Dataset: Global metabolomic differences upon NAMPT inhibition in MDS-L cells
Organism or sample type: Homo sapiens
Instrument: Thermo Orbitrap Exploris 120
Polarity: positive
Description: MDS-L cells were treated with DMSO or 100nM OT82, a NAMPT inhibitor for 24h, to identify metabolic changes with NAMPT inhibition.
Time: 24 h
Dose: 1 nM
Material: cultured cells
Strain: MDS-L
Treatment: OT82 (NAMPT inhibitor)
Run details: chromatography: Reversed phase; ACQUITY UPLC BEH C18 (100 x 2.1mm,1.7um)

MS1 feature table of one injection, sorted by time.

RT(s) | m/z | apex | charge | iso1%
273 | 185.965 | 1.5e5 | - | -
273 | 213.960 | 1.3e5 | - | -
273 | 144.938 | 1.1e5 | - | -
273 | 273.892 | 8.8e4 | - | -
273 | 154.475 | 4.9e4 | - | -
273 | 299.889 | 4.5e4 | - | -
273 | 231.916 | 4.4e4 | - | -
273 | 177.477 | 4.2e4 | - | -
273 | 162.949 | 5.1e4 | - | -
273 | 119.517 | 4.8e4 | - | -
273 | 508.828 | 3.8e4 | - | -
273 | 118.030 | 3.3e4 | - | -
273 | 146.935 | 3.1e4 | - | -
273 | 194.982 | 2.9e4 | - | -
273 | 181.996 | 7.0e4 | - | -
273 | 87.506 | 4.8e4 | - | -
273 | 201.008 | 3.1e4 | - | -
273 | 90.091 | 2.9e4 | - | -
273 | 96.010 | 2.8e4 | - | -
274 | 247.468 | 4.2e4 | - | -
274 | 183.102 | 3.2e4 | - | -
274 | 119.029 | 9.7e4 | - | -
274 | 114.526 | 5.3e4 | - | -
274 | 101.012 | 1.2e5 | - | -
274 | 78.500 | 3.6e4 | - | -
274 | 321.987 | 2.8e4 | - | -
274 | 140.070 | 2.7e4 | - | -
275 | 200.991 | 3.3e4 | - | -
275 | 131.082 | 2.8e4 | - | -
275 | 172.097 | 2.9e4 | - | -
275 | 351.437 | 2.9e4 | - | -
275 | 172.018 | 2.7e4 | - | -
275 | 77.500 | 3.2e4 | - | -
276 | 100.014 | 2.5e5 | - | -
276 | 101.012 | 8.9e4 | - | -
276 | 172.996 | 4.1e4 | - | -
276 | 117.028 | 3.2e4 | - | -
276 | 89.002 | 4.2e4 | - | -
276 | 119.029 | 8.4e4 | - | -
277 | 214.004 | 3.2e4 | - | -
277 | 112.520 | 7.5e4 | - | -
277 | 120.027 | 3.9e4 | - | -
277 | 261.491 | 3.7e4 | - | -
277 | 143.959 | 8.8e4 | - | -
277 | 249.970 | 2.9e4 | - | -
278 | 112.520 | 6.1e4 | - | -
278 | 160.965 | 3.3e4 | - | -
278 | 179.991 | 3.1e4 | - | -
278 | 129.018 | 3.0e4 | - | -
278 | 120.027 | 2.7e4 | - | -
278 | 78.500 | 4.2e4 | - | -
278 | 87.506 | 3.9e4 | - | -
278 | 68.993 | 4.0e5 | - | -
278 | 348.947 | 2.8e4 | - | -
279 | 110.009 | 3.1e4 | - | -
279 | 112.021 | 3.1e4 | - | -
279 | 141.091 | 2.8e4 | - | -
279 | 100.033 | 2.7e4 | - | -
279 | 101.012 | 9.1e4 | - | -
280 | 68.993 | 3.5e5 | - | -
280 | 119.029 | 6.5e4 | - | -
280 | 88.004 | 9.5e4 | - | -
280 | 154.475 | 3.8e4 | - | -
280 | 87.505 | 3.6e4 | - | -
280 | 271.894 | 3.2e4 | - | -
280 | 246.954 | 3.2e4 | - | -
280 | 69.994 | 2.9e4 | - | -
281 | 112.520 | 6.2e4 | - | -
281 | 223.938 | 5.8e4 | - | -
281 | 172.996 | 4.4e4 | - | -
281 | 143.082 | 2.8e4 | - | -
281 | 215.957 | 2.7e4 | - | -
281 | 231.916 | 3.5e4 | - | -
281 | 261.491 | 2.8e4 | - | -
281 | 101.012 | 8.4e4 | - | -
282 | 149.045 | 3.3e4 | - | -
282 | 252.886 | 3.1e4 | - | -
282 | 181.996 | 4.7e4 | - | -
282 | 119.517 | 3.0e4 | - | -
282 | 147.031 | 2.9e4 | - | -
282 | 166.050 | 2.9e4 | - | -
283 | 125.060 | 2.8e4 | - | -
283 | 112.520 | 8.2e4 | - | -
284 | 115.964 | 2.9e5 | - | -
284 | 86.097 | 2.7e4 | - | -
284 | 101.012 | 1.1e5 | - | -
284 | 185.965 | 9.7e4 | - | -
284 | 221.941 | 9.2e4 | - | -
284 | 231.970 | 8.1e4 | - | -
284 | 205.928 | 7.2e4 | - | -
284 | 144.938 | 6.7e4 | - | -
284 | 177.477 | 3.7e4 | - | -
284 | 283.370 | 2.7e4 | - | -
284 | 274.392 | 2.9e4 | - | -
284 | 236.957 | 2.8e4 | - | -
285 | 331.284 | 2.7e4 | - | -
285 | 143.959 | 1.0e5 | - | -
285 | 98.016 | 5.3e4 | - | -
285 | 172.996 | 3.7e4 | - | -
285 | 93.034 | 3.4e4 | - | -
285 | 97.534 | 3.0e4 | - | -
285 | 87.505 | 3.5e4 | - | -
285 | 345.894 | 3.1e4 | - | -
285 | 272.894 | 2.7e4 | - | -
285 | 167.107 | 2.7e4 | - | -
286 | 101.011 | 6.9e4 | - | -
286 | 241.949 | 3.1e4 | - | -
287 | 119.029 | 6.2e4 | - | -
287 | 215.957 | 3.4e4 | - | -
287 | 200.991 | 3.0e4 | - | -
287 | 265.886 | 2.8e4 | - | -
287 | 112.520 | 6.8e4 | - | -
287 | 69.994 | 3.8e4 | - | -
287 | 191.001 | 2.8e4 | - | -
288 | 101.012 | 8.8e4 | - | -
288 | 127.979 | 2.8e4 | - | -
289 | 95.044 | 3.0e4 | - | -
289 | 87.505 | 3.4e4 | - | -
289 | 98.016 | 5.3e4 | - | -
289 | 133.068 | 2.7e4 | - | -
290 | 154.475 | 3.4e4 | - | -
290 | 129.055 | 7.1e4 | - | -
290 | 172.996 | 2.8e4 | - | -
291 | 125.530 | 2.9e4 | - | -
291 | 119.029 | 5.0e4 | - | -
291 | 283.370 | 3.7e4 | - | -
291 | 173.985 | 2.7e4 | - | -
293 | 113.023 | 2.7e4 | - | -
293 | 173.081 | 3.2e4 | - | -
293 | 87.506 | 2.7e4 | - | -
294 | 80.050 | 2.9e4 | - | -
294 | 89.011 | 2.9e4 | - | -
294 | 98.016 | 3.7e4 | - | -
296 | 119.029 | 4.5e4 | - | -
296 | 95.044 | 2.9e4 | - | -
296 | 112.520 | 4.8e4 | - | -
297 | 172.996 | 3.1e4 | - | -
297 | 120.027 | 3.0e4 | - | -
297 | 158.972 | 2.7e4 | - | -
297 | 155.993 | 3.1e4 | - | -
